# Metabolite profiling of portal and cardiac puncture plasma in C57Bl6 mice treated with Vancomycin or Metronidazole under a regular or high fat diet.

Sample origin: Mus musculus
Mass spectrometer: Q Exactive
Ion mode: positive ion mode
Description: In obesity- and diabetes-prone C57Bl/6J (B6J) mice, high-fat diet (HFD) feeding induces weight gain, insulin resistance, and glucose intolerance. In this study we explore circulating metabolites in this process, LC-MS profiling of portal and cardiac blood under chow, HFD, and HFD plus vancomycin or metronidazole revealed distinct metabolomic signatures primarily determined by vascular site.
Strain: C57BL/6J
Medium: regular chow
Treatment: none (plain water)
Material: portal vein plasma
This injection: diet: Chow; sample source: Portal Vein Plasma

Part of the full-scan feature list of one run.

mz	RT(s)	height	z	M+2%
219.158	116	3.7e5	-	-
630.474	116	3.4e5	-	-
440.319	116	3.2e5	-	-
235.153	116	3.2e5	-	-
511.346	116	3.2e5	-	-
338.251	116	3.1e5	-	-
164.106	116	2.8e5	-	-
482.402	116	2.8e5	-	-
685.124	116	2.7e5	-	-
197.152	116	2.7e5	-	-
198.148	116	2.7e5	-	-
266.158	116	2.5e5	-	-
300.287	116	2.2e5	-	-
391.281	116	2.3e6	1	-
389.266	116	1.6e6	1	-
353.245	116	1.2e6	1	-
371.255	116	8.1e5	1	-
182.117	116	7.6e5	-	-
274.199	116	6.1e5	-	-
71.085	116	6.1e5	-	-
211.168	116	5.2e5	-	-
150.090	116	4.5e5	-	-
431.274	116	4.3e5	-	-
115.075	116	4.2e5	-	-
347.219	116	4.2e5	-	-
370.059	116	4.1e5	-	-
242.210	116	4.0e5	-	-
287.194	116	3.9e5	-	-
353.229	116	3.5e5	-	-
101.059	116	3.2e5	-	-
201.147	116	3.1e5	-	-
121.100	116	3.0e5	-	-
175.147	116	2.5e5	-	-
498.360	116	2.3e5	-	-
205.142	116	2.2e5	-	-
342.064	116	2.2e5	-	-
514.392	116	2.1e5	-	-
355.260	117	2.7e6	1	-
181.025	117	9.7e5	-	-
288.215	117	9.1e5	-	-
246.058	117	6.4e5	-	-
411.327	117	5.2e5	-	-
190.143	117	5.1e5	-	-
232.042	117	2.9e5	-	-
216.195	117	2.8e5	-	-
728.163	117	2.8e5	-	-
230.173	117	2.7e5	-	-
102.709	117	2.5e5	-	-
532.310	117	2.4e5	-	-
169.121	117	2.3e5	-	-
572.433	117	2.3e5	-	-
172.169	117	2.2e5	-	-
83.060	117	1.0e6	-	-
84.080	117	6.2e5	-	-
202.143	117	2.2e5	-	-
558.417	117	2.0e5	-	-
216.158	117	4.4e5	-	-
141.000	117	4.0e5	-	-
646.144	117	2.3e5	-	-
684.119	117	3.1e5	-	-
332.329	117	3.0e5	-	-
130.049	117	2.7e5	-	-
191.127	117	2.0e5	-	-
184.132	117	2.0e5	-	-
158.026	118	1.4e6	1	-
682.121	118	9.0e5	-	-
207.158	118	1.2e6	-	-
87.080	118	9.4e5	-	-
286.210	118	7.5e5	1	-
369.349	118	7.3e5	-	-
105.090	118	7.6e5	-	-
269.184	118	4.8e5	-	-
304.298	118	4.5e5	1	-
133.085	118	2.2e5	-	-
224.184	118	1.9e5	-	-
262.178	118	2.5e5	-	-
131.117	118	2.1e5	-	-
370.352	119	2.4e5	-	-
203.127	119	2.2e5	-	-
156.039	119	3.1e6	1	-
244.062	119	6.1e5	-	-
79.021	119	5.4e5	-	-
274.076	119	1.6e6	1	-
300.199	119	5.9e5	-	-
239.147	120	1.4e6	1	-
283.173	120	3.9e5	-	-
140.106	120	3.7e5	-	-
212.148	120	1.9e5	-	-
256.174	120	4.7e5	-	-
196.125	120	2.6e5	-	-
336.051	120	6.4e5	-	-
217.055	120	3.7e5	-	-
338.048	120	1.3e6	-	-
342.042	120	4.6e5	-	-
177.042	120	4.2e5	-	-
200.048	120	2.6e5	-	-
450.045	120	2.1e5	-	-
713.061	121	1.3e6	1	92
340.045	121	9.5e5	-	-
446.051	121	8.1e5	-	-
444.054	121	8.0e5	-	-
448.048	121	6.3e5	-	-
717.055	121	6.3e5	-	-
499.054	121	5.3e5	-	-
501.051	121	4.1e5	-	-
442.057	121	3.6e5	-	-
391.051	121	3.1e5	-	-
719.052	121	2.9e5	-	-
283.048	121	2.7e5	-	-
711.063	121	1.0e6	-	-
497.057	121	5.2e5	-	-
285.045	121	4.4e5	-	-
143.154	121	3.0e5	-	-
287.042	121	2.5e5	-	-
503.048	121	2.4e5	-	-
174.050	121	3.7e5	-	-
195.122	121	2.9e6	-	-
179.039	121	4.0e5	-	-
139.122	121	3.4e5	-	-
320.241	121	2.6e5	-	-
709.066	122	6.0e5	-	-
102.127	122	4.3e5	-	-
350.251	122	3.7e5	-	-
167.153	122	3.0e5	-	-
85.039	122	2.1e5	-	-
460.266	122	6.0e5	-	-
171.185	122	2.9e5	-	-
387.085	122	2.5e5	-	-
184.985	122	2.1e5	-	-
260.184	123	2.0e5	-	-
232.153	123	2.7e6	-	-
291.197	123	2.6e5	-	-
86.096	124	3.5e5	-	-
304.209	124	2.7e5	-	-
130.060	124	4.4e5	-	-
240.179	124	2.1e5	-	-
233.156	124	3.4e5	-	-
223.987	125	2.5e5	-	-
146.980	128	2.3e5	-	-
250.986	130	2.5e5	-	-
171.064	133	3.0e5	-	-
206.101	134	4.2e5	-	-
289.162	135	9.9e5	1	-
269.173	135	6.4e5	1	-
350.215	135	3.2e5	1	-
189.075	135	2.3e5	-	-
334.220	135	2.2e5	-	-
333.188	135	1.1e6	1	-
253.142	135	5.3e5	1	-
306.189	135	3.7e5	1	-
144.981	136	5.1e5	-	-
141.090	136	1.2e6	-	-
112.075	136	2.9e5	-	-
327.177	136	2.0e5	-	-
228.158	137	4.1e5	1	-
373.128	137	2.7e5	-	-
371.121	137	3.4e5	-	-
313.160	137	2.1e6	1	-
336.235	137	1.7e6	1	-
372.125	137	1.4e6	-	-
203.090	138	2.6e6	1	-
253.118	138	1.1e6	1	-
149.059	138	3.8e5	-	-
195.076	138	3.5e5	-	-
146.980	138	3.4e5	-	-
389.151	138	2.2e5	-	-
221.120	138	2.0e5	-	-
248.148	138	1.8e6	-	-
234.132	138	1.2e6	1	-
205.106	138	1.1e6	-	-
498.397	138	2.6e5	-	-
380.334	138	2.4e5	-	-
173.080	138	2.1e6	1	-
277.162	138	1.8e6	1	-
155.069	138	1.5e6	1	-
137.059	138	1.2e6	1	-
141.054	138	5.0e5	-	-
266.137	138	4.3e5	-	-
410.323	138	4.3e5	-	-
127.075	138	3.6e5	-	-
556.437	138	1.9e5	-	-
301.116	138	2.4e6	1	-
333.142	138	1.8e6	1	-
225.111	138	1.6e6	1	17
159.064	138	9.3e5	-	-
150.091	138	5.9e5	-	-
357.276	138	5.4e5	1	-
278.158	138	5.3e5	-	-
256.225	138	5.0e5	1	-
105.069	138	3.8e5	-	-
181.121	138	2.6e5	-	-
344.093	138	2.5e5	-	-
163.074	138	2.4e5	-	-
157.085	138	2.1e5	-	-
459.256	138	2.0e5	-	-
155.106	139	2.8e6	1	-
261.131	139	1.2e6	1	-
137.095	139	1.1e6	1	-
193.158	139	9.3e5	1	-
315.131	139	9.2e5	1	-
190.143	139	8.3e5	-	-
95.085	139	8.3e5	-	-
209.116	139	5.9e5	1	-
167.106	139	5.3e5	-	-
175.147	139	5.1e5	-	-
81.069	139	4.1e5	-	-
181.085	139	3.6e5	-	-
182.117	139	3.2e5	-	-
164.106	139	3.2e5	-	-
109.101	139	2.6e5	-	-
237.147	139	2.5e5	-	-
258.205	139	2.4e5	-	-
335.219	139	2.3e5	-	-
249.151	139	2.0e5	-	-
205.121	139	2.0e5	-	-
434.233	139	2.0e5	-	-
141.090	139	2.7e6	1	-
211.168	139	1.2e6	1	-
166.085	139	7.9e5	-	-
273.252	139	7.8e5	1	-
303.178	139	4.5e5	-	-
217.161	139	4.2e5	-	-
179.142	139	3.2e5	-	-
559.170	139	3.0e5	-	-
386.140	139	2.9e5	-	-
386.226	139	2.2e5	-	-
283.113	139	2.0e5	-	-
285.129	139	1.6e6	1	-
87.080	139	9.9e5	-	-
105.090	139	8.7e5	-	-
132.101	139	7.6e5	-	-
246.058	139	6.0e5	-	-
197.153	139	4.8e5	-	-
645.287	139	3.7e5	1	-
115.075	139	2.8e5	-	-
266.194	139	2.1e5	-	-
466.407	139	2.0e5	-	-
244.189	140	2.5e6	1	-
153.090	140	2.3e6	1	-
226.179	140	1.9e6	1	-
249.168	140	7.2e5	-	-
363.217	140	4.4e5	-	-
224.184	140	3.8e5	-	-
346.146	140	3.4e5	-	-
131.106	140	2.8e5	-	-
185.030	140	2.4e5	-	-
141.090	140	2.3e6	1	-
207.158	140	2.2e6	1	19
195.101	140	2.1e6	1	-
177.090	140	1.9e6	1	-
230.174	140	6.0e5	-	-
198.184	140	5.8e5	1	-
191.127	140	4.6e5	-	-
452.391	140	4.0e5	-	-
438.376	140	3.8e5	1	-
200.163	140	3.3e5	-	-
253.103	140	2.7e5	-	-
308.204	140	1.5e6	1	-
324.236	140	6.8e5	1	-
279.091	140	6.4e5	-	-
212.163	140	4.9e5	-	-
232.068	140	3.1e5	-	-
149.095	140	2.8e5	-	-
331.209	140	2.5e5	-	-
133.085	140	2.2e5	-	-
660.485	140	2.0e5	-	-
253.053	140	2.5e5	-	-
159.101	141	6.0e5	-	-
370.059	141	3.1e5	-	-
276.179	141	1.6e6	1	-
268.152	141	5.1e5	-	-
424.360	141	3.9e5	1	-
210.111	141	4.6e5	-	-
249.031	141	3.6e5	-	-
186.148	141	2.3e5	-	-
382.277	141	4.1e5	-	-
275.080	141	3.0e5	-	-
139.075	142	1.3e6	1	-
342.064	142	3.3e5	-	-
128.045	142	2.1e5	-	-
191.106	142	9.9e5	1	-
102.091	142	5.3e5	-	-
198.148	142	4.3e5	-	-
274.076	142	3.2e6	-	-
389.266	142	1.5e6	1	-
353.245	142	1.4e6	1	4
216.158	142	1.1e6	-	-
302.230	142	9.0e5	1	-
407.276	142	8.7e5	-	-
174.050	142	6.4e5	-	-
217.055	142	6.4e5	1	-
371.255	142	6.2e5	1	-
242.210	142	4.1e5	1	-
452.334	142	3.2e5	1	-
212.091	142	2.7e5	-	-
361.137	143	1.3e6	1	-
203.077	143	3.6e5	-	-
305.157	143	3.0e5	-	-
208.059	143	3.0e5	-	-
429.258	143	2.2e5	-	-
408.280	144	2.1e5	-	-
171.148	144	1.8e6	1	-
149.026	145	6.5e5	-	-
357.276	145	5.2e5	1	-
172.132	145	1.1e6	1	-
288.215	145	1.6e6	1	-
202.143	146	7.3e5	-	-
184.132	146	6.2e5	-	-
270.204	146	2.4e5	-	-
223.987	147	3.4e5	-	-
137.070	147	3.2e5	-	-
427.322	148	1.2e6	1	-
287.183	148	2.7e5	-	-
391.281	148	2.8e6	-	-
374.274	148	5.6e5	-	-
682.121	148	3.9e5	-	-
683.128	148	3.0e5	-	-
373.271	149	2.1e6	-	-
392.285	149	7.8e5	-	-
431.274	149	4.3e5	-	-
287.185	149	2.5e5	-	-
256.189	149	3.7e5	-	-
372.125	149	2.0e5	-	-
216.194	150	1.0e6	-	-
355.260	150	6.5e5	1	-
274.199	150	1.6e6	1	-
269.184	150	4.7e5	1	-
288.198	151	1.6e6	-	-
170.117	151	8.9e5	-	-
180.065	152	1.7e6	-	-
105.033	152	4.2e5	-	-
258.058	152	5.4e5	-	-
146.059	152	3.4e5	-	-
182.080	152	2.3e5	-	-
86.096	152	5.3e5	-	-
133.105	153	2.3e5	-	-
144.981	154	2.6e5	-	-
171.075	154	1.1e6	1	-
165.057	154	9.2e5	-	-
332.252	154	8.5e5	-	-
242.173	154	5.7e5	-	-
251.184	154	1.2e6	-	-
177.090	155	1.8e6	1	-
206.080	155	1.0e6	1	-
188.127	155	4.5e5	-	-
128.106	155	3.6e5	-	-
294.154	155	2.0e5	-	-
177.090	156	1.9e6	1	-
156.101	156	1.4e6	-	-
131.048	156	1.2e6	1	-
247.053	157	2.5e5	-	-
172.071	157	4.2e5	-	-
260.184	158	4.4e5	-	-
299.147	158	7.8e5	1	-
135.080	158	6.5e5	-	-
151.005	158	4.2e5	-	-
715.058	158	3.9e5	-	-
117.090	158	2.2e5	-	-
446.051	159	3.0e5	-	-
208.096	159	1.5e6	1	-
165.075	159	5.1e5	-	-
711.063	159	4.0e5	-	-
193.142	159	1.1e6	-	-
444.054	159	2.8e5	-	-
336.051	159	2.6e5	-	-
309.225	160	5.9e5	-	-
338.048	160	4.8e5	-	-
228.158	161	5.9e5	-	-
369.349	161	3.5e5	-	-
223.025	161	3.5e5	-	-
246.168	163	2.1e5	-	-
260.076	164	2.5e5	1	-
194.080	164	2.2e6	1	-
135.101	164	3.7e5	-	-
273.096	164	3.1e5	1	-
200.127	164	3.0e5	-	-
709.066	164	2.0e5	-	-
174.112	165	1.2e6	1	-
234.086	165	7.9e5	-	-
259.187	165	3.4e5	-	-
384.293	166	3.8e5	-	-
250.986	166	2.9e5	-	-
76.039	166	2.3e5	-	-
186.111	167	3.6e5	-	-
74.060	168	6.4e5	-	-
233.091	169	7.2e5	1	-
144.981	169	3.8e5	-	-
247.106	170	3.1e6	1	-
127.049	170	1.2e6	1	-
181.052	170	1.2e6	-	-
390.246	170	2.1e5	-	-
292.163	171	2.5e5	-	-
500.376	171	2.1e5	-	-
201.101	171	2.1e5	-	-
165.111	171	2.0e5	-	-
237.168	172	5.0e5	-	-
174.050	172	2.9e5	-	-
217.055	173	3.7e5	-	-
267.096	173	2.6e5	-	-
717.055	174	2.2e5	-	-
